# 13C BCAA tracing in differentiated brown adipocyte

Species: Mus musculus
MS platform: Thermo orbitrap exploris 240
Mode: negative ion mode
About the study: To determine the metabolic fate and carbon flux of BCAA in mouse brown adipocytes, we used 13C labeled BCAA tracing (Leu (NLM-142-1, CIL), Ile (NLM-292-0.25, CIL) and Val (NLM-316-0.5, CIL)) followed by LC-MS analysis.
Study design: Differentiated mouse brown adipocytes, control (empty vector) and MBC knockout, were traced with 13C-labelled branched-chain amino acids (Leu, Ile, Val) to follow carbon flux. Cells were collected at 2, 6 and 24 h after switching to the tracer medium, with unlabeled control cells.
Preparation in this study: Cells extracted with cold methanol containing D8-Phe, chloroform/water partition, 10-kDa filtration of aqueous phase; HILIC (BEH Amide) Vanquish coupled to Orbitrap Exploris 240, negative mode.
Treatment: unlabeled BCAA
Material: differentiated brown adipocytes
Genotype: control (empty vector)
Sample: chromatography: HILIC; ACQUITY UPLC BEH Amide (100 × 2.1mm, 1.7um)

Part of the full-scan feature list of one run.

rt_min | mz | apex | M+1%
3.25 | 247.0217 | 3.2e5 | -
3.25 | 223.0824 | 2.7e5 | -
3.25 | 173.0041 | 1.9e5 | -
3.25 | 509.2887 | 1.8e5 | -
3.25 | 171.8887 | 1.6e5 | -
3.25 | 200.0980 | 1.4e5 | -
3.25 | 192.9586 | 1.4e5 | -
3.25 | 223.0289 | 1.4e5 | -
3.25 | 195.9454 | 1.3e5 | -
3.25 | 237.1013 | 1.0e5 | -
3.25 | 208.8454 | 9.9e4 | -
3.25 | 214.0293 | 9.7e4 | -
3.25 | 350.0812 | 9.3e4 | -
3.25 | 202.0930 | 8.0e4 | -
3.27 | 169.8337 | 7.4e5 | -
3.27 | 304.1127 | 6.0e5 | 16
3.27 | 127.0168 | 5.3e5 | -
3.27 | 317.1011 | 4.4e5 | 11
3.27 | 341.0728 | 4.3e5 | 19
3.27 | 130.9573 | 4.1e5 | -
3.27 | 150.8867 | 3.2e5 | -
3.27 | 128.9992 | 3.2e5 | -
3.27 | 165.0768 | 3.0e5 | -
3.27 | 226.0125 | 3.0e5 | -
3.27 | 152.8837 | 2.9e5 | -
3.27 | 260.0348 | 2.6e5 | -
3.27 | 130.9963 | 2.1e5 | -
3.27 | 161.0356 | 1.8e5 | -
3.27 | 132.9544 | 1.5e5 | -
3.27 | 210.8423 | 1.5e5 | -
3.27 | 321.0917 | 1.5e5 | -
3.27 | 225.0260 | 1.3e5 | -
3.27 | 228.0282 | 1.3e5 | -
3.27 | 184.0286 | 1.2e5 | -
3.27 | 154.8808 | 1.2e5 | -
3.27 | 340.0887 | 1.1e5 | -
3.27 | 229.0121 | 1.0e5 | -
3.27 | 173.8857 | 9.4e4 | -
3.27 | 256.9943 | 9.4e4 | -
3.27 | 367.1078 | 9.1e4 | -
3.27 | 368.0918 | 8.8e4 | -
3.27 | 268.8011 | 8.7e4 | -
3.27 | 166.8606 | 8.7e4 | -
3.27 | 329.1528 | 8.6e4 | -
3.27 | 184.9274 | 8.2e4 | -
3.27 | 301.0698 | 8.2e4 | -
3.27 | 220.9711 | 8.0e4 | -
3.27 | 228.0096 | 7.7e4 | -
3.28 | 167.8367 | 7.7e5 | -
3.28 | 108.9020 | 5.4e5 | -
3.28 | 498.2897 | 3.5e5 | 29
3.28 | 332.0593 | 3.4e5 | 13
3.28 | 110.8990 | 3.4e5 | -
3.28 | 96.9698 | 2.8e5 | -
3.28 | 163.8403 | 2.7e5 | -
3.28 | 144.8697 | 2.7e5 | -
3.28 | 165.8374 | 2.4e5 | -
3.28 | 182.9301 | 2.0e5 | -
3.28 | 197.0386 | 9.3e4 | -
3.28 | 257.0435 | 7.9e4 | -
3.30 | 96.9221 | 3.9e5 | -
3.30 | 171.8318 | 3.1e5 | -
3.30 | 146.8668 | 3.1e5 | -
3.30 | 367.0450 | 1.7e5 | -
3.30 | 173.8291 | 1.2e5 | -
3.30 | 369.0606 | 1.1e5 | -
3.30 | 483.2730 | 1.1e5 | -
3.31 | 323.1073 | 8.5e5 | 20
3.31 | 127.0168 | 6.1e5 | -
3.31 | 279.0298 | 5.5e5 | -
3.31 | 359.0834 | 3.8e5 | -
3.31 | 129.0139 | 2.5e5 | -
3.31 | 202.0689 | 1.8e5 | -
3.31 | 481.2575 | 1.7e5 | -
3.31 | 148.8639 | 1.2e5 | -
3.31 | 199.0017 | 1.1e5 | -
3.31 | 358.1270 | 7.7e4 | -
3.32 | 116.0040 | 4.8e5 | -
3.32 | 280.0368 | 3.9e5 | -
3.32 | 203.0743 | 2.5e5 | -
3.32 | 132.8679 | 2.4e5 | -
3.32 | 97.9650 | 1.8e5 | -
3.32 | 303.0835 | 1.7e5 | -
3.32 | 282.0336 | 1.5e5 | -
3.32 | 222.0105 | 1.5e5 | -
3.32 | 155.9112 | 1.1e5 | -
3.32 | 294.0499 | 1.0e5 | -
3.32 | 226.0047 | 9.5e4 | -
3.34 | 134.8947 | 5.8e5 | -
3.34 | 118.0010 | 2.8e5 | -
3.34 | 224.0076 | 2.0e5 | -
3.34 | 169.0072 | 1.9e5 | -
3.34 | 203.0867 | 1.6e5 | -
3.34 | 281.0259 | 1.4e5 | -
3.35 | 211.1088 | 2.5e5 | -
3.35 | 171.8318 | 2.2e5 | -
3.35 | 343.0702 | 1.6e5 | -
3.35 | 98.9668 | 1.0e5 | -
3.35 | 136.8632 | 8.0e4 | -
3.36 | 202.0729 | 4.6e5 | -
3.36 | 279.0310 | 3.7e5 | -
3.36 | 509.2886 | 2.7e5 | -
3.36 | 354.9854 | 1.7e5 | -
3.36 | 203.0857 | 1.6e5 | -
3.36 | 210.9317 | 1.1e5 | -
3.36 | 286.9121 | 1.0e5 | -
3.36 | 202.0950 | 8.0e4 | -
3.36 | 287.0905 | 7.8e4 | -
3.38 | 208.9346 | 2.6e5 | -
3.38 | 202.0739 | 2.6e5 | -
3.38 | 171.0042 | 1.6e5 | -
3.39 | 215.0328 | 6.3e5 | 7
3.39 | 328.4846 | 2.5e5 | -
3.39 | 330.4816 | 2.2e5 | -
3.39 | 303.9799 | 1.8e5 | -
3.39 | 281.0449 | 1.6e5 | -
3.39 | 783.6716 | 1.3e5 | -
3.39 | 785.6695 | 9.5e4 | -
3.39 | 692.6706 | 9.4e4 | -
3.40 | 100.0040 | 9.5e5 | -
3.40 | 836.0099 | 2.3e5 | -
3.40 | 836.6755 | 1.9e5 | -
3.40 | 695.9989 | 1.8e5 | -
3.40 | 331.4801 | 1.4e5 | -
3.40 | 246.9823 | 1.3e5 | -
3.42 | 87.9726 | 9.6e5 | -
3.42 | 197.9733 | 5.8e5 | -
3.42 | 370.1075 | 3.2e5 | -
3.42 | 123.9493 | 3.2e5 | -
3.42 | 229.1346 | 3.1e5 | -
3.42 | 329.4831 | 2.9e5 | -
3.42 | 695.3333 | 2.2e5 | 15
3.42 | 248.9794 | 2.1e5 | -
3.42 | 498.9906 | 2.1e5 | -
3.42 | 106.9228 | 2.1e5 | -
3.42 | 355.9839 | 1.6e5 | -
3.42 | 409.9858 | 1.4e5 | -
3.42 | 250.9765 | 1.4e5 | -
3.42 | 839.3384 | 1.2e5 | -
3.42 | 347.0814 | 1.1e5 | -
3.42 | 783.0064 | 1.1e5 | 58
3.42 | 299.9857 | 8.6e4 | -
3.42 | 427.6536 | 8.5e4 | -
3.42 | 411.9829 | 8.1e4 | -
3.43 | 193.9791 | 9.5e5 | -
3.43 | 190.0371 | 8.1e5 | -
3.43 | 144.9700 | 5.6e5 | -
3.43 | 108.9198 | 2.1e5 | -
3.43 | 74.9402 | 2.1e5 | -
3.43 | 301.9829 | 2.0e5 | -
3.43 | 499.6564 | 1.8e5 | -
3.43 | 356.9825 | 1.6e5 | -
3.43 | 696.6646 | 1.5e5 | -
3.43 | 693.3359 | 1.4e5 | 23
3.43 | 199.9704 | 1.3e5 | -
3.43 | 327.4861 | 1.3e5 | -
3.43 | 198.0176 | 1.2e5 | -
3.43 | 515.9930 | 1.1e5 | 45
3.43 | 835.3446 | 1.0e5 | 30
3.43 | 110.9169 | 9.9e4 | -
3.43 | 489.4908 | 9.5e4 | -
3.43 | 461.9908 | 8.5e4 | -
3.43 | 641.6638 | 8.5e4 | -
3.44 | 165.0768 | 8.1e5 | 7
3.44 | 89.9697 | 6.1e5 | -
3.44 | 281.0548 | 5.3e5 | 9
3.44 | 225.0981 | 4.7e5 | -
3.44 | 125.9464 | 3.6e5 | -
3.44 | 333.0917 | 2.6e5 | -
3.44 | 837.3412 | 2.0e5 | -
3.44 | 498.3249 | 1.8e5 | 17
3.44 | 694.0017 | 1.7e5 | 30
3.44 | 127.9435 | 1.3e5 | -
3.44 | 269.0508 | 1.3e5 | -
3.44 | 251.0402 | 1.1e5 | -
3.44 | 464.9864 | 1.1e5 | 39
3.44 | 91.9667 | 1.0e5 | -
3.44 | 460.9923 | 9.5e4 | -
3.44 | 463.9878 | 8.1e4 | -
3.46 | 838.6727 | 1.6e5 | 80
3.46 | 462.9894 | 1.6e5 | -
3.47 | 357.9810 | 9.9e4 | -
3.47 | 801.3399 | 9.3e4 | -
3.49 | 181.0718 | 2.1e5 | -
3.50 | 497.6593 | 1.4e5 | -
3.50 | 245.1032 | 1.3e5 | -
3.50 | 136.8632 | 9.5e4 | -
3.51 | 157.0273 | 8.5e5 | 4
3.51 | 225.0244 | 3.7e5 | -
3.51 | 838.0069 | 3.0e5 | -
3.51 | 496.9937 | 1.0e5 | -
3.51 | 224.0280 | 1.0e5 | -
3.51 | 121.0507 | 8.5e4 | -
3.56 | 694.6673 | 1.9e5 | 16
3.56 | 837.5077 | 1.1e5 | -
3.57 | 785.0034 | 1.0e5 | -
3.57 | 177.9985 | 9.9e4 | -
3.57 | 500.9877 | 9.2e4 | -
3.57 | 303.0856 | 8.6e4 | -
3.58 | 288.0858 | 7.2e5 | 10
3.58 | 229.1346 | 2.9e5 | -
3.58 | 330.9191 | 1.9e5 | 21
3.58 | 784.3376 | 1.0e5 | -
3.58 | 836.5092 | 9.4e4 | -
3.58 | 697.3301 | 9.2e4 | -
3.58 | 835.0115 | 8.6e4 | 83
3.58 | 370.1075 | 8.1e4 | -
3.60 | 87.0088 | 9.3e5 | -
3.60 | 252.9417 | 2.1e5 | -
3.60 | 837.0086 | 1.7e5 | -
3.61 | 204.0699 | 2.3e5 | -
3.64 | 87.0088 | 9.5e5 | -
3.64 | 170.9855 | 1.8e5 | -
3.65 | 188.9516 | 6.0e5 | -
3.67 | 174.9642 | 1.4e5 | -
3.67 | 206.0822 | 9.0e4 | -
3.68 | 190.9487 | 4.0e5 | 11
3.68 | 254.9387 | 8.0e4 | -
3.68 | 839.5046 | 7.8e4 | -
3.69 | 129.0558 | 8.6e5 | -
3.69 | 115.0401 | 3.8e5 | -
3.69 | 198.9545 | 2.6e5 | -
3.69 | 136.8633 | 1.9e5 | -
3.69 | 102.0197 | 9.2e4 | -
3.71 | 132.8679 | 7.4e5 | -
3.71 | 72.9431 | 7.2e5 | -
3.71 | 156.9123 | 6.8e5 | -
3.71 | 128.0354 | 5.3e5 | -
3.71 | 117.0194 | 4.5e5 | -
3.71 | 134.8650 | 3.5e5 | -
3.71 | 165.0193 | 2.6e5 | -
3.71 | 158.9104 | 1.9e5 | -
3.71 | 134.8662 | 1.6e5 | -
3.71 | 194.9886 | 8.7e4 | -
3.72 | 153.0325 | 1.1e6 | -
3.72 | 168.9894 | 4.6e5 | -
3.72 | 116.0354 | 2.5e5 | -
3.72 | 88.0040 | 2.3e5 | -
3.72 | 840.0041 | 1.9e5 | -
3.72 | 145.0507 | 1.7e5 | -
3.72 | 838.5062 | 1.4e5 | -
3.72 | 131.0350 | 1.2e5 | -
3.72 | 244.9855 | 1.0e5 | -
3.72 | 187.0977 | 9.5e4 | -
3.72 | 126.0309 | 8.1e4 | -
3.73 | 87.0088 | 1.1e6 | 4
3.73 | 118.9926 | 4.6e5 | -
3.73 | 75.0088 | 3.9e5 | -
3.73 | 212.9793 | 2.8e5 | -
3.73 | 74.0247 | 2.5e5 | -
3.73 | 203.0743 | 2.2e5 | -
3.73 | 267.0909 | 1.9e5 | -
3.73 | 153.9982 | 1.4e5 | -
3.73 | 146.8668 | 1.3e5 | -
3.73 | 84.9906 | 1.3e5 | -
3.73 | 160.9076 | 1.3e5 | -
3.73 | 144.9919 | 1.0e5 | -
3.73 | 281.2488 | 1.0e5 | -
3.75 | 220.0650 | 1.1e6 | 8
3.75 | 167.8367 | 9.4e5 | -
3.75 | 134.8947 | 8.7e5 | -
3.75 | 94.9251 | 7.8e5 | -
3.75 | 169.8337 | 7.4e5 | -
3.75 | 193.0134 | 4.7e5 | -
3.75 | 283.2645 | 3.5e5 | 16
3.75 | 290.0632 | 3.3e5 | -
3.75 | 170.0239 | 3.0e5 | -
3.75 | 358.1270 | 3.0e5 | -
3.75 | 136.8917 | 2.8e5 | -
3.75 | 171.8318 | 2.7e5 | -
3.75 | 323.0403 | 2.6e5 | -
3.75 | 365.0148 | 2.3e5 | -
3.75 | 159.0299 | 2.1e5 | -
3.75 | 199.0590 | 1.9e5 | -
3.75 | 108.9020 | 1.8e5 | -
3.75 | 96.9698 | 1.6e5 | -
3.75 | 199.0380 | 1.6e5 | -
3.75 | 287.0636 | 1.4e5 | -
3.75 | 251.0805 | 1.4e5 | -
3.75 | 203.0860 | 1.3e5 | -
3.75 | 173.8291 | 1.3e5 | -
3.75 | 223.0217 | 1.3e5 | -
3.75 | 96.9221 | 1.1e5 | -
3.75 | 110.8991 | 1.1e5 | -
3.75 | 360.1241 | 1.1e5 | -
3.75 | 323.0225 | 1.1e5 | -
3.75 | 197.0934 | 1.1e5 | -
3.75 | 258.0555 | 1.0e5 | -
3.75 | 144.8697 | 1.0e5 | -
3.75 | 368.0145 | 9.8e4 | -
3.75 | 172.0210 | 9.5e4 | -
3.75 | 83.0251 | 9.2e4 | -
3.75 | 261.0553 | 9.1e4 | -
3.75 | 367.0115 | 9.1e4 | -
3.75 | 135.8948 | 8.9e4 | -
3.75 | 197.0569 | 8.5e4 | -
3.75 | 201.0349 | 8.2e4 | -
3.76 | 122.9758 | 1.1e6 | -
3.76 | 119.9470 | 6.8e5 | -
3.76 | 255.2331 | 5.5e5 | 18
3.76 | 255.0624 | 4.1e5 | -
3.76 | 121.9441 | 2.2e5 | -
3.76 | 153.9816 | 1.9e5 | -
3.76 | 177.9056 | 1.0e5 | -
3.76 | 112.0041 | 8.6e4 | -
3.76 | 193.0643 | 8.5e4 | -
3.76 | 194.0571 | 7.8e4 | -
3.78 | 250.0254 | 2.7e5 | -
3.78 | 223.0824 | 1.1e5 | -
3.78 | 188.0354 | 1.0e5 | -
3.78 | 177.0404 | 7.9e4 | -
3.78 | 129.0306 | 7.8e4 | -
3.79 | 103.0401 | 2.7e5 | 14
3.79 | 274.0701 | 2.2e5 | 10
3.79 | 274.1298 | 1.1e5 | -
3.79 | 350.0586 | 8.5e4 | -
3.79 | 207.9534 | 8.3e4 | -
3.80 | 239.0094 | 2.6e5 | -
3.80 | 266.0284 | 2.4e5 | -
3.80 | 109.0408 | 1.7e5 | -
3.80 | 554.3468 | 1.5e5 | -
3.80 | 158.9105 | 1.2e5 | -
3.80 | 163.0401 | 8.7e4 | -
3.80 | 241.0065 | 7.7e4 | -
3.82 | 103.0401 | 1.0e6 | 4
3.82 | 163.0513 | 1.4e5 | -
3.82 | 164.0579 | 9.9e4 | -
3.83 | 106.0411 | 2.0e5 | -
3.83 | 283.0509 | 1.3e5 | -
3.83 | 319.0276 | 1.0e5 | -
3.84 | 346.0459 | 1.5e5 | -
3.84 | 201.0671 | 1.1e5 | -
3.84 | 124.9841 | 9.7e4 | -
3.84 | 305.0968 | 9.5e4 | -
3.84 | 222.9644 | 8.7e4 | -
3.84 | 204.9245 | 8.6e4 | -
3.86 | 129.0194 | 2.7e5 | -
3.86 | 301.0891 | 1.3e5 | -
3.86 | 166.0146 | 8.5e4 | -
3.87 | 436.2833 | 4.1e5 | 20
3.87 | 182.9887 | 1.0e5 | -
3.89 | 474.0760 | 1.3e5 | 18
3.89 | 582.3783 | 8.2e4 | -
3.90 | 188.0929 | 6.2e5 | -
3.90 | 284.0625 | 9.8e4 | -
3.90 | 172.0979 | 9.5e4 | -
3.90 | 356.1031 | 9.2e4 | -
3.91 | 101.0244 | 1.1e6 | -
3.91 | 134.0473 | 8.4e5 | -
3.91 | 139.9846 | 2.8e5 | -
3.93 | 224.9622 | 2.3e5 | -
3.94 | 176.0387 | 6.4e5 | -
3.94 | 554.3468 | 5.9e5 | 30
3.94 | 557.3211 | 1.4e5 | -
3.94 | 530.3023 | 1.1e5 | -
3.94 | 180.0279 | 8.3e4 | -
3.96 | 112.9880 | 8.2e5 | -
3.96 | 143.0714 | 1.1e5 | -
3.97 | 173.0456 | 5.5e5 | -
3.97 | 552.3311 | 1.5e5 | -
3.98 | 203.0496 | 1.4e5 | -
3.98 | 540.3311 | 1.2e5 | 30
3.98 | 478.2940 | 1.1e5 | -
4.00 | 190.0544 | 8.3e5 | 7
4.01 | 177.9993 | 1.7e5 | -
4.01 | 143.0350 | 9.4e4 | -
4.01 | 199.0589 | 7.9e4 | -
4.03 | 452.2783 | 2.8e5 | 23
4.03 | 118.0591 | 2.1e5 | -
4.03 | 215.0329 | 9.0e4 | -
4.03 | 231.9434 | 8.3e4 | -
4.04 | 180.0336 | 9.6e4 | -
4.04 | 116.9725 | 8.5e4 | -
4.05 | 133.0507 | 2.2e5 | -
4.05 | 225.9267 | 2.1e5 | -
4.05 | 450.2626 | 1.9e5 | -
4.05 | 191.0497 | 1.1e5 | -
4.07 | 485.0921 | 3.2e5 | 18
4.07 | 102.0278 | 7.7e4 | -
4.09 | 223.0824 | 7.9e4 | -
4.11 | 197.0430 | 5.9e5 | -
4.11 | 298.0701 | 2.9e5 | 10
4.12 | 325.0892 | 6.5e5 | 11
4.12 | 181.0004 | 1.6e5 | -
4.16 | 155.0018 | 5.6e5 | -
4.16 | 448.3069 | 1.1e5 | 35
4.16 | 262.0602 | 8.9e4 | -
4.18 | 226.0834 | 3.3e5 | 9
4.18 | 321.0513 | 1.6e5 | -
4.18 | 286.1047 | 1.5e5 | -
4.18 | 252.0879 | 1.1e5 | -
4.19 | 80.9652 | 6.0e5 | -
4.19 | 195.9534 | 2.6e5 | -
4.19 | 165.9428 | 2.5e5 | -
4.19 | 144.0303 | 1.4e5 | -
4.23 | 186.1136 | 2.7e5 | 10
4.28 | 179.0382 | 1.0e5 | -
4.28 | 219.9776 | 8.2e4 | -
4.29 | 156.9909 | 1.6e5 | -
4.29 | 172.9579 | 1.6e5 | -
